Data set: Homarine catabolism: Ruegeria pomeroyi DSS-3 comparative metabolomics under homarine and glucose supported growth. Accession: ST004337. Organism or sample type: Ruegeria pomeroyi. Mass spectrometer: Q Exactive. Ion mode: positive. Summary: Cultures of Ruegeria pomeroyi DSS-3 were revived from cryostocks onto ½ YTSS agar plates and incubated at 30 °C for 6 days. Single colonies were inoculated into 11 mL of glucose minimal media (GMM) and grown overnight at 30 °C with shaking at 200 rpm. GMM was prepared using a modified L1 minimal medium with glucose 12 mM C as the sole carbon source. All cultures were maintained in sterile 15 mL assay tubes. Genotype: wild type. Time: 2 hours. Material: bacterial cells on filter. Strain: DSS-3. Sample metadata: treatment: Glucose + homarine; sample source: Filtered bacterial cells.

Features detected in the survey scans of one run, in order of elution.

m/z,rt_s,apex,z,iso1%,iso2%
141.0659,225,8.2e4,-,-,-
209.1021,225,4.1e4,-,-,-
334.3106,225,1.6e4,-,-,-
152.0819,226,1.7e4,-,-,-
276.1079,228,1.3e5,1,16,-
218.0727,229,2.6e4,-,-,-
217.1072,229,1.9e4,-,-,-
155.0452,231,1.7e4,-,-,-
282.1197,232,5.9e4,-,-,-
239.0891,232,2.7e4,-,-,-
191.0703,232,2.2e4,-,-,-
298.0896,234,2.1e4,-,-,-
116.0709,235,1.0e5,-,-,-
283.1035,238,1.5e4,-,-,-
96.0562,239,2.4e4,-,-,-
141.0771,239,1.8e4,-,-,-
128.1072,240,1.0e5,-,-,-
120.0559,240,2.0e4,-,-,-
401.8869,241,1.6e4,-,-,-
137.0459,242,3.8e4,-,-,-
275.1753,242,2.6e4,-,-,-
217.1185,245,2.5e4,-,-,-
245.0955,245,1.9e4,-,-,-
139.1119,245,1.7e4,-,-,-
295.2100,245,1.7e4,-,-,-
256.2635,247,4.5e4,-,-,-
216.0494,247,2.6e4,-,-,-
200.1646,247,2.5e4,-,-,-
133.0633,247,2.1e4,-,-,-
174.1490,247,1.5e4,-,-,-
150.1126,247,1.0e5,-,-,-
391.9606,247,3.2e4,-,-,-
185.1730,247,2.3e4,-,-,-
123.1170,247,1.9e4,-,-,-
144.9276,247,1.6e4,-,-,-
105.0701,248,1.9e4,-,-,-
150.0775,249,1.2e5,-,-,-
161.1286,249,1.0e5,-,-,-
156.1384,249,4.1e4,-,-,-
244.2020,249,3.8e4,-,-,-
154.0863,249,2.4e4,-,-,-
188.1647,249,2.0e4,-,-,-
87.0447,249,1.7e4,-,-,-
284.2948,249,1.7e4,-,-,-
184.1333,249,1.5e4,-,-,-
180.1212,250,1.4e5,-,-,-
163.0946,250,4.8e4,-,-,-
186.1854,250,4.4e4,-,-,-
132.0777,250,4.1e4,-,-,-
244.2637,250,3.8e4,-,-,-
131.1564,250,3.4e4,-,-,-
132.0445,250,3.3e4,-,-,-
136.1060,250,3.0e4,-,-,-
150.0883,250,2.9e4,-,-,-
258.2793,250,2.6e4,-,-,-
135.0666,250,2.0e4,-,-,-
231.2513,250,1.7e4,-,-,-
132.0558,250,1.7e4,-,-,-
332.1622,250,1.7e4,-,-,-
139.1231,251,4.3e4,-,-,-
146.0812,251,3.4e4,-,-,-
182.1343,251,3.2e4,-,-,-
163.1169,251,2.6e4,-,-,-
146.1540,251,1.8e4,-,-,-
445.1649,252,1.8e4,-,-,-
230.2479,253,9.2e4,-,-,-
120.0810,253,6.4e4,-,-,-
247.1653,253,1.9e4,-,-,-
332.1856,255,2.6e4,-,-,-
222.1488,255,2.4e4,-,-,-
240.1705,255,1.6e4,-,-,-
133.0635,256,1.9e4,-,-,-
315.2280,257,2.2e4,-,-,-
200.2010,258,1.7e4,-,-,-
250.1782,258,1.6e4,-,-,-
278.9032,259,2.5e4,-,-,-
140.0819,261,1.5e5,-,-,-
137.0822,261,1.5e5,-,-,-
89.0715,261,1.1e5,-,-,-
122.0715,261,1.0e5,-,-,-
124.0871,261,1.0e5,-,-,-
117.0661,261,9.7e4,-,-,-
128.0820,261,8.9e4,-,-,-
114.0665,261,8.7e4,-,-,-
85.0766,261,8.5e4,-,-,-
154.0975,261,7.9e4,-,-,-
151.0973,261,7.9e4,-,-,-
170.0925,261,7.1e4,-,-,-
156.0769,261,6.0e4,-,-,-
100.0510,261,5.4e4,-,-,-
136.0870,261,5.3e4,-,-,-
126.1028,261,4.4e4,-,-,-
152.0819,261,4.0e4,-,-,-
153.0771,261,3.7e4,-,-,-
168.0768,261,2.6e4,-,-,-
220.1184,261,2.4e4,-,-,-
100.0874,261,2.3e4,-,-,-
148.0870,261,2.3e4,-,-,-
156.1133,261,2.3e4,-,-,-
139.0867,261,2.2e4,-,-,-
